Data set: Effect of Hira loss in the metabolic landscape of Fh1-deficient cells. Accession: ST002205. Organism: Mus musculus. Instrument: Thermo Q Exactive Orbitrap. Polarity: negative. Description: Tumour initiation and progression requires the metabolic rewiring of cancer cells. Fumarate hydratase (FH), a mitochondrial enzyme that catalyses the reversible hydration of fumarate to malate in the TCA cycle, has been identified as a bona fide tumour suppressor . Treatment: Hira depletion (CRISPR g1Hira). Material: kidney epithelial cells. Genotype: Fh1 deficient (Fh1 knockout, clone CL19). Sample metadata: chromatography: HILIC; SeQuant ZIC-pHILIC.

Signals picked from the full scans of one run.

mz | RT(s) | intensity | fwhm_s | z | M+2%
146.046 | 981 | 9.7e4 | 100 | - | -
294.180 | 982 | 9.0e4 | 42 | - | -
269.104 | 982 | 8.8e4 | 72 | - | -
239.141 | 983 | 6.2e5 | 122 | - | -
398.825 | 983 | 8.6e4 | 13 | - | -
227.093 | 984 | 8.8e4 | 48 | - | -
85.029 | 986 | 2.5e5 | 20 | - | -
142.917 | 986 | 1.7e5 | 43 | - | -
100.986 | 987 | 8.7e5 | 6 | - | -
154.948 | 987 | 3.9e5 | 24 | - | -
173.958 | 987 | 2.2e5 | 21 | - | -
90.971 | 987 | 1.6e5 | 217 | - | -
225.077 | 987 | 8.8e4 | 40 | - | -
240.144 | 987 | 7.9e4 | 67 | - | -
164.036 | 988 | 2.5e5 | 51 | - | -
293.177 | 989 | 4.5e5 | 118 | - | -
232.925 | 990 | 2.1e5 | 24 | - | -
174.955 | 990 | 1.5e5 | 20 | - | -
260.893 | 990 | 9.3e4 | 56 | - | -
238.128 | 990 | 8.7e4 | 40 | - | -
80.012 | 991 | 2.0e5 | 14 | - | -
444.200 | 991 | 1.5e5 | 18 | 1 | -
170.102 | 991 | 8.2e4 | 21 | - | -
95.980 | 993 | 2.3e5 | 210 | - | -
381.204 | 993 | 1.2e5 | 22 | 1 | -
146.966 | 994 | 3.9e5 | 7 | - | -
120.972 | 994 | 1.4e5 | 80 | - | -
154.037 | 994 | 1.3e5 | 31 | - | -
140.978 | 995 | 5.4e5 | 4 | - | -
78.959 | 995 | 2.8e5 | 8 | - | -
101.981 | 996 | 1.1e5 | 7 | - | -
118.952 | 997 | 3.8e5 | 12 | - | -
206.047 | 997 | 3.2e5 | 12 | - | -
250.037 | 997 | 1.6e5 | 6 | - | -
136.962 | 997 | 1.4e5 | 10 | - | -
156.943 | 997 | 1.1e5 | 7 | - | -
125.900 | 997 | 1.0e5 | 26 | - | -
105.936 | 998 | 2.7e5 | 282 | - | -
304.902 | 998 | 1.2e5 | 7 | - | -
244.906 | 998 | 1.0e5 | 6 | - | -
222.916 | 998 | 9.1e4 | 6 | - | -
91.040 | 1000 | 4.8e5 | 378 | - | -
312.012 | 1000 | 2.3e5 | 7 | - | -
141.982 | 1000 | 1.7e5 | 10 | - | -
310.878 | 1000 | 1.5e5 | 3 | - | -
158.944 | 1001 | 7.6e5 | 9 | - | -
264.909 | 1001 | 5.8e5 | 16 | - | -
370.873 | 1001 | 4.6e5 | 8 | - | -
330.881 | 1001 | 3.8e5 | 8 | - | -
122.963 | 1001 | 2.1e5 | 5 | - | -
207.103 | 1001 | 1.7e5 | 281 | - | -
266.930 | 1001 | 1.6e5 | 7 | - | -
436.846 | 1002 | 4.4e5 | 13 | - | -
352.863 | 1002 | 3.6e5 | 6 | - | -
180.927 | 1002 | 3.6e5 | 7 | - | -
323.884 | 1002 | 1.3e5 | 14 | - | -
224.916 | 1003 | 8.2e5 | 21 | - | -
184.965 | 1003 | 4.8e5 | 9 | - | -
164.978 | 1003 | 4.6e5 | 16 | - | -
162.952 | 1003 | 2.6e5 | 8 | - | -
188.929 | 1003 | 2.6e5 | 21 | - | -
79.864 | 1003 | 2.0e5 | 5 | - | -
486.856 | 1003 | 1.4e5 | 11 | - | -
70.312 | 1003 | 1.1e5 | 7 | - | -
482.872 | 1004 | 8.4e5 | 13 | - | -
150.963 | 1004 | 8.4e5 | 18 | - | -
505.850 | 1004 | 7.2e5 | 13 | - | -
182.989 | 1004 | 5.7e5 | 18 | - | -
91.639 | 1004 | 5.4e5 | 5 | - | -
683.776 | 1004 | 4.9e5 | 7 | - | -
191.951 | 1004 | 4.2e5 | 10 | - | -
246.898 | 1004 | 4.1e5 | 10 | - | -
75.009 | 1004 | 3.7e5 | 8 | - | -
128.981 | 1004 | 3.0e5 | 11 | - | -
228.958 | 1004 | 2.7e5 | 11 | - | -
73.978 | 1004 | 2.4e5 | 5 | - | -
637.295 | 1004 | 1.5e5 | 10 | - | -
358.909 | 1004 | 1.4e5 | 11 | - | -
81.991 | 1005 | 1.0e6 | 16 | - | -
754.084 | 1005 | 8.5e5 | 8 | - | -
168.973 | 1005 | 6.9e5 | 20 | - | -
495.843 | 1005 | 6.3e5 | 9 | - | -
825.228 | 1005 | 6.0e5 | 9 | - | -
250.940 | 1005 | 5.4e5 | 15 | - | -
663.808 | 1005 | 4.9e5 | 9 | - | -
99.006 | 1005 | 3.3e5 | 14 | - | -
211.954 | 1005 | 3.0e5 | 13 | - | -
822.755 | 1005 | 2.8e5 | 7 | - | -
76.200 | 1005 | 1.4e5 | 6 | - | -
392.856 | 1005 | 1.3e5 | 10 | - | -
106.986 | 1005 | 1.3e5 | 13 | - | -
557.842 | 1005 | 1.3e5 | 7 | - | -
416.901 | 1007 | 1.1e6 | 14 | - | -
580.313 | 1007 | 9.9e5 | 8 | 2 | -
303.910 | 1007 | 9.4e5 | 13 | - | -
789.406 | 1007 | 9.3e5 | 7 | - | -
449.862 | 1007 | 8.8e5 | 9 | - | -
749.762 | 1007 | 7.8e5 | 8 | - | -
73.727 | 1007 | 7.3e5 | 16 | - | -
813.736 | 1007 | 6.5e5 | 11 | - | -
